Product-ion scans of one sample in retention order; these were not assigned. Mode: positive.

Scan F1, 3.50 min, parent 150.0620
ProductMz;Rel. Int.
80.997;0.072
91.055;0.145
92.049;0.166
92.054;0.114
93.058;0.127
106.065;0.415
106.070;0.136
107.059;0.069
107.069;0.297
107.075;0.466
107.084;0.097
108.082;1.000
123.084;0.059
132.084;0.147

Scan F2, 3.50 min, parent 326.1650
ProductMz;Rel. Int.
109.103;0.846
109.109;0.194
112.112;1.000
112.117;0.521
114.089;0.319
114.098;0.144
152.111;0.174
153.092;0.398
153.102;0.131
170.117;0.975
226.106;0.203
238.181;0.223
245.147;0.324
245.158;0.154

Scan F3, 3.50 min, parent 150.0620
ProductMz;Rel. Int.
65.037;0.089
69.045;0.075
77.042;0.114
78.039;0.067
79.058;0.154
91.052;0.067
92.051;0.202
93.058;0.077
105.069;0.066
106.064;0.386
107.072;0.778
107.078;0.294
108.081;1.000
132.079;0.134

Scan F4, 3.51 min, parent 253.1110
ProductMz;Rel. Int.
83.088;0.545
95.060;0.539
95.088;0.585
96.045;0.575
112.115;0.732
119.049;0.507
126.092;0.659
126.126;0.580
131.087;0.443
139.053;0.455
153.114;0.722
158.070;0.586
171.118;1.000
195.096;0.686

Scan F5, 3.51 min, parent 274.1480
ProductMz;Rel. Int.
91.054;0.113
107.049;0.172
119.050;1.000
120.054;0.074
121.088;0.077
121.096;0.078
150.092;0.306
159.101;0.078
160.117;0.111
176.109;0.142
186.132;0.166
192.101;0.329
192.112;0.102
193.100;0.070

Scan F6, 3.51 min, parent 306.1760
ProductMz;Rel. Int.
105.073;0.274
123.086;0.202
133.066;0.571
151.087;0.224
165.091;0.245
178.087;0.352
186.057;0.580
206.115;0.351
224.096;0.341
224.127;1.000
246.151;0.259
260.163;0.239
288.168;0.234
289.174;0.234

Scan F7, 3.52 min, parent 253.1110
ProductMz;Rel. Int.
91.052;0.447
95.061;0.561
97.070;0.416
111.067;0.816
121.087;0.511
123.091;0.410
123.101;0.594
153.103;1.000
154.124;0.542
171.087;0.375
195.103;0.921
197.117;0.495
235.189;0.585
236.200;0.453

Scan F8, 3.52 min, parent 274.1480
ProductMz;Rel. Int.
91.055;0.075
107.051;0.313
119.050;1.000
121.088;0.049
122.092;0.047
150.094;0.233
151.094;0.051
160.118;0.051
176.106;0.049
186.125;0.064
192.105;0.440
193.097;0.058
228.175;0.052
256.168;0.079

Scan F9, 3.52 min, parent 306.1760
ProductMz;Rel. Int.
91.053;0.237
105.074;0.305
112.112;0.198
122.062;0.189
133.064;0.278
136.077;0.249
147.081;0.182
186.056;0.278
206.119;0.294
224.092;0.298
224.127;1.000
260.160;0.161
260.175;0.165
306.179;0.559

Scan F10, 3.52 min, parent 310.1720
ProductMz;Rel. Int.
83.089;0.171
112.113;0.578
112.119;0.221
132.088;0.232
147.082;0.272
151.124;1.000
192.154;0.201
212.139;0.239
223.104;0.319
223.123;0.170
223.135;0.245
250.132;0.250
266.119;0.287
293.200;0.174

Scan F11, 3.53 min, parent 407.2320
ProductMz;Rel. Int.
145.059;0.325
262.158;0.563
275.110;0.835
281.151;0.461
282.124;0.348
319.136;0.548
339.192;0.393
348.231;0.310
349.175;0.849
349.190;0.738
363.158;0.593
363.171;0.728
365.108;0.303
407.227;1.000

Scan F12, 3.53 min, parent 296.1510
ProductMz;Rel. Int.
98.062;0.147
109.066;0.198
112.113;1.000
121.080;0.175
125.057;0.215
129.074;0.164
150.098;0.206
169.069;0.164
178.124;0.164
179.066;0.392
179.076;0.669
182.106;0.295
209.122;0.203
215.102;0.167

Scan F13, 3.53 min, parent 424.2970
ProductMz;Rel. Int.
81.077;0.094
241.012;0.085
253.155;0.087
262.110;0.101
293.230;0.081
294.206;0.451
294.217;0.174
321.266;0.100
323.235;0.567
324.247;0.209
352.264;1.000
353.268;0.192
394.234;0.510
407.199;0.148

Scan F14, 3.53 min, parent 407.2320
ProductMz;Rel. Int.
112.118;0.160
263.137;0.396
275.115;0.275
279.127;0.173
281.146;0.227
310.213;0.180
319.137;0.289
349.183;1.000
350.190;0.203
363.153;0.234
363.166;0.267
364.166;0.188
390.154;0.175
390.233;0.196

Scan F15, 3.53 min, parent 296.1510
ProductMz;Rel. Int.
79.052;0.218
83.086;0.216
109.068;0.206
112.113;0.607
112.120;0.333
136.089;0.203
137.067;0.286
139.084;0.367
147.074;0.285
151.074;0.315
164.107;0.187
179.069;1.000
209.111;0.214
209.166;0.207

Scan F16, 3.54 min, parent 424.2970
ProductMz;Rel. Int.
107.050;0.230
112.113;0.373
126.064;0.194
177.099;0.233
279.142;0.212
294.206;0.287
323.228;0.413
324.238;0.294
352.260;0.658
364.192;0.189
394.232;1.000
395.244;0.204
408.244;0.271
424.297;0.195

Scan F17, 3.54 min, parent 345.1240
ProductMz;Rel. Int.
112.112;0.766
114.089;0.523
114.096;0.896
115.073;0.493
133.099;0.415
149.099;0.421
166.088;1.000
203.051;0.473
216.105;0.722
263.112;0.434
264.119;0.597
264.132;0.534
275.178;0.434
328.161;0.437

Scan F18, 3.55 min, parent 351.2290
ProductMz;Rel. Int.
107.088;0.101
112.117;0.196
123.081;1.000
134.096;0.118
135.082;0.364
136.089;0.148
193.128;0.100
220.142;0.099
222.156;0.106
240.164;0.184
269.053;0.107
269.193;0.129
334.167;0.103
334.200;0.144

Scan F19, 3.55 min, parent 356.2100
ProductMz;Rel. Int.
97.071;0.092
104.106;0.091
112.113;1.000
114.093;0.175
126.059;0.240
163.084;0.101
164.104;0.211
168.068;0.085
191.114;0.088
229.101;0.173
246.181;0.157
246.196;0.128
263.128;0.101
339.230;0.088

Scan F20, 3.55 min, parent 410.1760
ProductMz;Rel. Int.
112.111;0.880
137.142;0.338
138.095;0.456
167.078;0.314
169.077;0.371
215.113;0.350
279.102;0.338
298.146;0.371
300.149;0.326
367.192;0.311
392.163;0.537
392.178;1.000
392.192;0.807
393.202;0.403

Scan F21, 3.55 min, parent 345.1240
ProductMz;Rel. Int.
95.086;0.526
112.109;0.686
114.090;0.851
114.099;0.600
115.073;0.532
120.086;0.595
166.087;0.839
196.173;0.512
218.113;0.566
240.160;0.566
263.141;0.598
287.112;0.706
328.171;0.532
328.205;1.000

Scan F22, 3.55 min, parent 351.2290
ProductMz;Rel. Int.
112.114;0.589
114.097;0.174
122.094;0.133
123.081;1.000
124.074;0.170
135.080;0.471
163.118;0.162
167.985;0.149
193.122;0.191
194.133;0.185
222.149;0.470
281.146;0.132
306.214;0.142
351.231;0.209

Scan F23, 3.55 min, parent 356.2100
ProductMz;Rel. Int.
112.113;1.000
113.121;0.180
114.092;0.341
121.063;0.119
126.056;0.226
149.092;0.139
164.108;0.128
184.183;0.135
212.132;0.123
243.175;0.121
246.190;0.296
338.235;0.138
338.250;0.119
356.206;0.405

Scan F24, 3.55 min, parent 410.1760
ProductMz;Rel. Int.
98.057;0.579
112.118;0.822
152.077;0.458
153.110;0.573
200.130;0.556
261.113;0.458
280.090;0.441
292.173;0.435
294.216;0.487
323.203;0.435
392.186;1.000
392.206;0.831
392.232;0.584
393.171;0.982

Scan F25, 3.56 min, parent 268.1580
ProductMz;Rel. Int.
94.063;0.270
95.087;0.273
98.059;0.289
107.085;0.324
111.081;0.365
112.112;1.000
122.097;0.454
123.081;0.632
123.097;0.268
140.106;0.791
151.077;0.302
168.106;0.501
186.111;0.459
186.120;0.477

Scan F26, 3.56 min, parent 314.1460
ProductMz;Rel. Int.
97.066;0.060
104.108;0.062
109.068;0.188
111.083;0.112
112.111;0.306
112.117;0.181
122.097;0.072
135.081;0.060
139.059;0.065
174.123;0.068
206.112;0.072
254.155;0.294
299.153;1.000
300.156;0.152

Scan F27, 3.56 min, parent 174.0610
ProductMz;Rel. Int.
103.055;0.047
116.066;0.045
130.065;0.314
131.074;1.000
132.074;0.058
133.099;0.072
142.077;0.053
145.089;0.047
146.094;0.078
158.100;0.083
159.109;0.142

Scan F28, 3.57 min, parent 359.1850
ProductMz;Rel. Int.
77.046;0.344
100.077;0.928
107.088;0.290
112.113;0.473
114.093;1.000
114.101;0.345
120.086;0.334
130.091;0.299
150.092;0.383
214.149;0.782
249.131;0.315
255.169;0.293
260.103;0.287
342.165;0.312

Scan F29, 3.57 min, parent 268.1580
ProductMz;Rel. Int.
83.087;0.412
95.086;0.500
110.066;0.404
111.081;0.452
112.112;0.771
112.117;0.368
122.096;0.676
123.078;1.000
123.084;0.422
140.107;0.922
168.106;0.637
186.102;0.401
186.110;0.827
187.118;0.432

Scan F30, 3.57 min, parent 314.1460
ProductMz;Rel. Int.
95.083;0.078
109.039;0.097
109.066;0.353
112.115;0.755
114.093;0.079
114.131;0.079
126.103;0.119
174.124;0.076
254.152;0.260
297.134;0.087
298.147;0.085
299.152;1.000
299.162;0.431
300.163;0.125

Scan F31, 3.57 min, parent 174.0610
ProductMz;Rel. Int.
91.055;0.213
128.057;0.222
130.064;0.439
130.073;0.351
131.073;1.000
132.084;0.223
143.071;0.182
144.079;0.381
146.096;0.152
146.104;0.134
157.091;0.111
158.098;0.797
159.094;0.110
159.109;0.156

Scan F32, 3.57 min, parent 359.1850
ProductMz;Rel. Int.
100.073;0.261
112.117;0.583
114.088;0.528
114.095;0.579
115.096;0.305
118.054;0.244
126.130;0.258
135.126;0.347
162.135;0.274
167.125;0.272
197.122;0.283
214.142;1.000
278.112;0.269
279.178;0.289

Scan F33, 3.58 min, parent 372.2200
ProductMz;Rel. Int.
100.112;0.053
111.044;0.047
114.092;1.000
182.154;0.149
210.150;0.492
211.156;0.056
228.160;0.732
229.161;0.067
245.189;0.082

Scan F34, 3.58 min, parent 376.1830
ProductMz;Rel. Int.
75.063;0.618
112.112;0.942
115.073;0.405
124.081;0.547
125.097;0.488
139.051;0.488
150.056;0.412
189.061;0.541
195.081;0.394
227.161;0.412
251.151;0.406
263.106;0.382
294.133;0.505
358.204;1.000

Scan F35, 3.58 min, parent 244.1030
ProductMz;Rel. Int.
91.053;0.547
91.060;0.243
119.049;1.000
119.056;0.333
152.065;0.265
157.065;0.149
165.071;0.321
167.087;0.361
170.072;0.174
171.077;0.152
185.097;0.379
195.081;0.361
213.090;0.664
214.091;0.165

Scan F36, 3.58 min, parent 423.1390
ProductMz;Rel. Int.
112.097;0.274
112.113;0.255
168.110;0.205
186.061;0.274
196.098;0.199
219.188;0.227
268.178;0.227
292.192;0.277
296.164;0.268
298.072;0.285
311.139;0.213
394.222;0.326
394.236;1.000
406.204;0.207

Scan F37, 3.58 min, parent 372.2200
ProductMz;Rel. Int.
100.113;0.066
111.044;0.067
114.092;0.857
128.072;0.088
182.155;0.121
209.166;0.041
210.149;0.476
228.160;1.000
229.165;0.070
245.185;0.062

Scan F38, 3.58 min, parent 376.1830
ProductMz;Rel. Int.
105.066;0.384
112.113;0.635
177.105;0.441
180.079;0.374
242.119;0.384
247.157;0.412
257.128;0.422
277.127;0.379
294.135;1.000
305.152;0.360
305.161;0.855
319.081;0.436
358.216;0.596
376.182;0.478

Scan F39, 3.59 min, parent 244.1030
ProductMz;Rel. Int.
91.056;0.249
107.083;0.193
119.049;0.594
142.084;0.159
152.061;0.237
157.065;0.210
157.108;0.129
161.111;0.163
167.084;0.255
170.081;0.257
185.094;0.191
185.105;0.225
198.068;0.177
213.092;1.000

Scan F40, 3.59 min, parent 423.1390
ProductMz;Rel. Int.
112.114;0.127
114.091;0.144
158.090;0.133
159.084;0.098
238.112;0.089
291.183;0.109
294.134;0.098
295.189;0.087
324.174;0.093
348.226;0.098
363.137;0.102
394.230;1.000
394.262;0.132
406.216;0.104

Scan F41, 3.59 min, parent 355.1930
ProductMz;Rel. Int.
112.113;1.000
113.114;0.096
114.091;0.622
123.083;0.101
126.056;0.253
182.151;0.136
208.138;0.143
210.148;0.155
211.151;0.086
226.112;0.118
228.161;0.268
320.153;0.149
337.161;0.106
355.195;0.160

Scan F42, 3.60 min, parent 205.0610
ProductMz;Rel. Int.
77.040;0.081
79.053;0.121
79.059;0.082
100.992;0.084
105.034;0.299
107.073;0.085
116.048;0.097
120.082;0.088
121.090;0.095
131.062;0.461
132.045;1.000
132.080;0.108
145.019;0.125
148.114;0.092

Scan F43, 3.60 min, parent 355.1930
ProductMz;Rel. Int.
98.061;0.087
98.094;0.100
109.066;0.103
111.048;0.127
112.111;1.000
114.092;0.804
126.093;0.102
149.026;0.078
182.157;0.171
208.132;0.079
228.151;0.139
228.160;0.263
337.173;0.094
338.178;0.099

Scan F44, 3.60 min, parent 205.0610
ProductMz;Rel. Int.
77.039;0.153
100.995;0.163
105.035;0.495
108.071;0.151
120.081;0.188
121.089;0.252
124.077;0.203
131.062;1.000
132.042;0.831
132.052;0.520
145.015;0.339
145.026;0.251
148.113;0.145
189.047;0.210

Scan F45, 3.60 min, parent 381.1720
ProductMz;Rel. Int.
112.114;1.000
114.092;0.449
166.097;0.332
192.097;0.339
206.122;0.273
208.131;0.323
210.118;0.279
223.153;0.325
232.001;0.290
253.153;0.875
254.151;0.382
282.069;0.361
363.196;0.541
364.198;0.438

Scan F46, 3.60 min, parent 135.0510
ProductMz;Rel. Int.
51.023;0.161
65.040;0.148
77.040;0.647
91.055;1.000
92.059;0.190
93.059;0.118
94.066;0.103
107.051;0.190
115.053;0.247
115.061;0.368
116.061;0.347
118.066;0.181
121.095;0.215
133.085;0.129

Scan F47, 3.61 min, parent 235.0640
ProductMz;Rel. Int.
91.056;0.134
96.082;1.000
108.082;0.102
119.048;0.213
121.086;0.076
121.094;0.091
134.098;0.077
136.112;0.110
154.089;0.113
154.124;0.522
178.160;0.097
190.156;0.072
190.165;0.126
218.154;0.114

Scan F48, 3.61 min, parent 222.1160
ProductMz;Rel. Int.
106.066;0.649
107.072;0.239
107.079;0.213
120.083;0.286
121.088;0.561
122.098;0.211
123.094;0.897
127.128;0.276
141.103;1.000
146.098;0.352
176.149;0.268
204.110;0.179
204.138;0.537
222.113;0.199

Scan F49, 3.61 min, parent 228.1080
ProductMz;Rel. Int.
77.036;0.089
106.066;0.086
107.045;0.353
107.053;0.759
110.101;0.082
112.111;0.076
121.044;0.069
122.096;1.000
122.104;0.575
123.101;0.132
128.107;0.074
165.072;0.096
212.111;0.086
228.107;0.072

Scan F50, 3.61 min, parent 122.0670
ProductMz;Rel. Int.
77.037;0.401
77.043;0.204
79.054;0.517
81.067;0.153
91.056;0.204
92.059;0.177
94.065;0.137
106.067;1.000
107.049;0.405
107.057;0.365
107.074;0.563
108.072;0.169
120.076;0.309
120.085;0.254

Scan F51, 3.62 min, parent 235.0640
ProductMz;Rel. Int.
81.056;0.051
84.081;0.069
91.052;0.046
96.082;1.000
108.082;0.086
112.118;0.042
119.046;0.146
119.054;0.105
121.087;0.096
134.099;0.054
136.118;0.078
154.123;0.614
190.161;0.125
218.155;0.105

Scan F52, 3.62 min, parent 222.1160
ProductMz;Rel. Int.
91.057;0.362
105.071;0.336
106.068;0.496
107.070;0.338
120.084;0.406
121.089;0.502
122.025;0.482
123.093;0.841
127.124;0.530
134.099;0.492
135.108;0.482
141.102;1.000
176.143;0.297
204.142;0.682

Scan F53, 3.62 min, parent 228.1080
ProductMz;Rel. Int.
77.044;0.175
83.085;0.117
107.049;1.000
114.091;0.132
122.096;0.985
122.104;0.397
123.102;0.199
136.105;0.101
138.098;0.122
152.066;0.122
165.071;0.141
196.099;0.101
212.116;0.176
213.121;0.151

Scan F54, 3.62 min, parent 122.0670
ProductMz;Rel. Int.
77.040;0.902
79.055;0.358
79.061;0.278
81.064;0.148
81.070;0.122
94.068;0.189
103.057;0.150
106.030;0.104
106.067;1.000
107.045;0.165
107.050;0.163
107.069;0.315
108.059;0.300
108.080;0.083

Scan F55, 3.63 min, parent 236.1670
ProductMz;Rel. Int.
91.055;0.047
96.081;1.000
97.087;0.041
109.077;0.162
119.048;0.116
119.055;0.041
121.089;0.100
136.110;0.046
137.072;0.091
149.024;0.102
154.123;0.303
155.078;0.071
190.161;0.058
218.156;0.089

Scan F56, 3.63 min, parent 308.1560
ProductMz;Rel. Int.
112.113;0.332
154.032;0.492
154.042;0.149
167.070;1.000
167.079;0.303
168.102;0.179
226.072;0.258
226.084;0.257
226.092;0.156
226.122;0.135
227.107;0.138
262.181;0.270
290.173;0.201
291.164;0.163

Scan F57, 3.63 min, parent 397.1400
ProductMz;Rel. Int.
112.113;0.868
114.096;0.506
183.150;0.302
184.135;0.353
210.094;0.598
210.103;0.783
225.053;0.323
226.076;1.000
229.162;0.390
263.108;0.446
264.167;0.329
367.162;0.562
380.169;0.353
380.258;0.506

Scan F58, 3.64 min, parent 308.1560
ProductMz;Rel. Int.
100.123;0.247
110.097;0.253
134.098;0.254
154.032;1.000
154.041;0.339
167.068;0.427
167.079;0.650
208.062;0.232
226.075;0.556
226.139;0.263
226.151;0.366
227.104;0.245
290.178;0.477
291.177;0.276

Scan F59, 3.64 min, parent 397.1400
ProductMz;Rel. Int.
70.065;0.637
112.112;0.697
149.024;0.593
176.069;0.385
183.152;0.382
210.099;0.733
222.165;0.526
226.076;1.000
229.157;0.405
233.103;0.430
263.111;0.371
362.249;0.385
380.195;0.445
380.245;0.371

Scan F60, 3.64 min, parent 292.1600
ProductMz;Rel. Int.
100.113;0.512
112.111;0.324
114.092;0.317
121.093;0.749
122.097;0.481
123.078;0.617
123.086;0.368
136.044;0.583
141.114;0.384
164.107;0.928
192.138;0.328
210.114;1.000
246.189;0.894
247.183;0.901

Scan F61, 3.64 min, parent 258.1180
ProductMz;Rel. Int.
91.054;0.161
107.049;0.350
114.095;0.252
119.044;0.260
119.051;0.511
119.057;0.212
135.048;0.311
135.080;1.000
167.086;0.281
212.103;0.356
212.116;0.220
213.086;0.437
213.097;0.557
214.151;0.164

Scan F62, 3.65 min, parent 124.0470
ProductMz;Rel. Int.
68.011;0.072
77.037;0.372
77.043;0.282
79.051;0.161
79.060;0.107
80.050;1.000
81.051;0.120
81.059;0.731
94.065;0.145
94.073;0.099
96.080;0.124
107.064;0.082
108.047;0.130
109.081;0.097

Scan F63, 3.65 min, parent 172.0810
ProductMz;Rel. Int.
91.054;0.183
115.055;0.312
116.067;0.168
127.055;0.237
128.063;0.394
129.069;0.420
143.071;0.159
154.068;0.160
156.082;0.338
157.078;0.196
157.089;1.000
157.099;0.223
170.098;0.213
172.079;0.212

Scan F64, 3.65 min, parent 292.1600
ProductMz;Rel. Int.
100.114;0.526
114.094;0.440
121.087;0.352
122.097;0.457
123.081;1.000
134.099;0.299
136.047;0.343
164.111;0.601
166.060;0.327
210.116;0.771
211.107;0.341
213.196;0.299
246.184;0.801
247.185;0.352

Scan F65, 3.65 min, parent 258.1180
ProductMz;Rel. Int.
91.057;0.138
107.050;0.327
119.049;0.343
135.048;0.192
135.082;1.000
157.065;0.104
165.073;0.120
185.098;0.089
195.081;0.120
212.107;0.401
212.116;0.098
213.091;0.375
214.102;0.102
258.119;0.115

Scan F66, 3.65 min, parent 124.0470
ProductMz;Rel. Int.
65.038;0.251
77.042;0.340
79.055;0.288
80.049;1.000
80.056;0.201
81.054;0.324
81.058;0.800
81.062;0.496
82.066;0.267
94.068;0.428
96.080;0.193
98.025;0.203
108.046;0.230
109.054;0.206

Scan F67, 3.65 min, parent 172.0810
ProductMz;Rel. Int.
79.053;0.265
91.051;0.411
94.035;0.493
115.055;0.524
115.061;0.453
117.072;0.333
127.057;0.841
128.057;0.311
128.063;0.290
131.088;0.324
156.084;0.894
157.087;1.000
157.098;0.907
158.077;0.705

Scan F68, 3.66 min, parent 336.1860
ProductMz;Rel. Int.
108.081;1.000
110.097;0.058
112.114;0.129
121.075;0.086
174.128;0.067
190.162;0.213
192.170;0.089
221.107;0.116
232.171;0.133
236.130;0.098
254.143;0.207
255.144;0.064
290.212;0.117
318.211;0.193

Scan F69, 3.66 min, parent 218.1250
ProductMz;Rel. Int.
91.053;0.804
91.059;0.573
119.049;1.000
120.045;0.169
121.090;0.300
134.095;0.144
135.088;0.154
136.077;0.144
145.095;0.171
146.097;0.252
160.113;0.843
162.127;0.389
188.148;0.173
200.148;0.207

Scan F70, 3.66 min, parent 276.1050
ProductMz;Rel. Int.
84.044;0.085
108.080;0.076
120.081;0.478
122.083;0.680
123.087;0.209
159.080;0.072
166.054;0.069
194.120;0.191
195.117;0.098
246.084;0.080
246.094;0.243
260.107;0.486
261.117;1.000
262.120;0.249

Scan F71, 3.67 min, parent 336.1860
ProductMz;Rel. Int.
107.084;0.084
108.081;1.000
109.083;0.102
190.159;0.198
192.174;0.095
230.197;0.120
232.098;0.081
236.132;0.073
254.140;0.167
255.146;0.080
261.095;0.100
290.211;0.160
318.204;0.209
336.184;0.116

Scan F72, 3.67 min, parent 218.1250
ProductMz;Rel. Int.
91.054;0.577
119.049;0.223
119.055;0.255
120.048;0.355
131.093;0.175
132.084;0.167
135.080;0.203
136.081;0.197
146.104;0.190
160.112;1.000
160.120;0.254
162.128;0.391
172.108;0.195
200.147;0.244

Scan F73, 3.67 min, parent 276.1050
ProductMz;Rel. Int.
112.112;0.082
120.080;0.456
120.088;0.214
122.082;0.452
135.055;0.141
154.067;0.101
176.108;0.076
194.118;0.156
246.090;0.162
248.109;0.185
260.102;0.084
260.113;0.146
261.117;1.000
262.122;0.183

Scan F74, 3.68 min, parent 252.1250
ProductMz;Rel. Int.
91.056;0.043
110.060;0.400
111.044;0.252
123.068;0.052
124.077;0.481
124.119;0.042
128.073;0.139
152.108;0.050
170.082;1.000
171.084;0.044
206.153;0.057
234.149;0.045

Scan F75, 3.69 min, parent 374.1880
ProductMz;Rel. Int.
108.041;0.088
108.049;0.091
113.056;0.153
113.064;0.233
126.055;0.398
126.061;0.139
162.077;0.071
208.134;0.492
226.145;0.137
244.158;0.083
318.170;0.088
338.196;0.462
356.207;1.000
357.207;0.188

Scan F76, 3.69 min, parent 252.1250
ProductMz;Rel. Int.
91.058;0.088
95.084;0.088
96.085;0.087
110.060;0.511
111.043;0.219
111.051;0.165
124.075;0.616
128.072;0.125
134.101;0.110
152.116;0.104
170.082;1.000
170.115;0.101
206.153;0.100
234.150;0.114

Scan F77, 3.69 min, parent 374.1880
ProductMz;Rel. Int.
108.044;0.251
112.112;0.094
113.060;0.289
126.056;0.558
144.067;0.094
208.135;0.571
226.143;0.113
244.156;0.168
244.164;0.088
318.175;0.071
338.197;0.554
339.201;0.112
356.208;1.000
357.210;0.225

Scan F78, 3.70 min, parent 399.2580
ProductMz;Rel. Int.
112.110;0.202
112.121;0.200
114.093;0.796
123.080;0.163
142.123;0.291
159.151;0.146
184.083;0.150
210.147;0.287
211.157;0.254
255.211;1.000
269.186;0.143
272.231;0.209
272.239;0.130
342.236;0.158

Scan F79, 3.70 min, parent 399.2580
ProductMz;Rel. Int.
100.113;0.289
112.113;0.744
114.089;1.000
114.097;0.501
142.118;0.309
142.128;0.864
159.152;0.376
196.168;0.250
210.148;0.590
224.128;0.276
255.208;0.808
271.181;0.351
272.229;0.317
341.246;0.250

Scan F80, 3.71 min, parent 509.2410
ProductMz;Rel. Int.
112.111;1.000
170.128;0.825
184.077;0.713
226.089;0.837
304.159;0.662
309.158;0.700
348.163;0.675
393.179;0.738
411.123;0.825
479.315;0.900
492.192;0.962
492.232;0.821
492.284;0.925
493.247;0.894

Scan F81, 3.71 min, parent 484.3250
ProductMz;Rel. Int.
114.088;0.280
114.096;0.488
210.149;1.000
210.161;0.186
227.178;0.333
241.153;0.335
244.205;0.239
336.226;0.242
337.213;0.567
340.261;0.872
341.252;0.304
354.240;0.240
357.285;0.445
467.325;0.724

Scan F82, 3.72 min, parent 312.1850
ProductMz;Rel. Int.
111.045;0.194
112.113;1.000
114.092;0.060
152.107;0.060
165.099;0.057
177.093;0.059
195.111;0.065
197.063;0.054
214.116;0.099
214.129;0.249
230.082;0.274
231.085;0.081
294.208;0.105
312.185;0.101

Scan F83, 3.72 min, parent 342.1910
ProductMz;Rel. Int.
81.071;0.098
105.033;0.099
112.113;1.000
114.094;0.130
121.103;0.159
149.020;0.129
150.119;0.151
164.072;0.097
182.151;0.093
210.191;0.099
232.203;0.107
243.117;0.142
278.215;0.089
279.172;0.089

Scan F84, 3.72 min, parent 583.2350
ProductMz;Rel. Int.
127.046;0.347
191.081;0.545
210.202;0.407
283.056;0.623
295.121;0.359
325.667;0.347
326.097;0.431
333.682;0.353
409.135;0.353
418.270;0.341
470.379;0.353
548.426;0.521
565.361;0.419
566.433;1.000

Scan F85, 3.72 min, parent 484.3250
ProductMz;Rel. Int.
114.092;0.601
184.075;0.187
196.170;0.260
210.149;0.687
227.178;0.316
241.152;0.226
241.166;0.165
323.232;0.285
337.213;0.406
340.262;1.000
341.241;0.187
354.241;0.254
357.290;0.505
467.324;0.578

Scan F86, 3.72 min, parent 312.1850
ProductMz;Rel. Int.
109.064;0.064
112.113;1.000
114.094;0.070
125.103;0.067
162.109;0.058
165.083;0.057
213.144;0.062
214.124;0.296
223.149;0.066
230.078;0.184
230.090;0.160
230.097;0.070
240.156;0.114
294.218;0.080

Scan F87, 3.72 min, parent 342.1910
ProductMz;Rel. Int.
104.107;0.188
105.068;0.161
112.112;1.000
112.120;0.340
114.088;0.142
114.095;0.143
150.096;0.172
160.086;0.136
232.186;0.143
260.094;0.149
260.115;0.170
314.123;0.149
324.195;0.149
324.218;0.148

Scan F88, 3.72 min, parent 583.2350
ProductMz;Rel. Int.
153.075;0.245
160.076;0.153
226.072;0.302
303.142;0.186
327.174;0.178
366.152;0.187
440.187;0.161
440.371;0.199
453.354;0.185
470.371;0.449
538.356;0.155
555.481;0.167
566.430;0.545
583.240;1.000

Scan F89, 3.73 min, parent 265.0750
ProductMz;Rel. Int.
84.080;0.316
84.086;0.216
112.111;0.541
121.101;0.311
122.102;0.302
132.045;0.460
138.127;0.321
149.025;0.563
166.123;1.000
177.089;0.268
183.115;0.224
199.031;0.400
219.100;0.632
248.197;0.284

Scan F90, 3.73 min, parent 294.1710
ProductMz;Rel. Int.
112.115;0.547
117.073;0.498
122.095;0.390
123.081;0.484
123.098;0.785
133.066;0.557
135.081;0.395
140.109;0.390
177.087;0.415
194.120;0.462
195.109;0.764
205.186;0.766
212.126;1.000
237.122;0.477

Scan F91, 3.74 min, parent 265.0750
ProductMz;Rel. Int.
84.081;0.389
98.105;0.308
112.112;0.300
132.051;0.417
133.051;0.492
149.020;0.655
149.027;1.000
165.075;0.708
166.119;0.466
177.087;0.477
199.031;0.326
205.172;0.322
219.099;0.398
247.187;0.296

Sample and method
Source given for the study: cover crops
Preparation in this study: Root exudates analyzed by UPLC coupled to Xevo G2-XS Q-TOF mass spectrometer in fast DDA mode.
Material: root exudate
Project: CoverCrop RootExudates LCMS/MS DDA
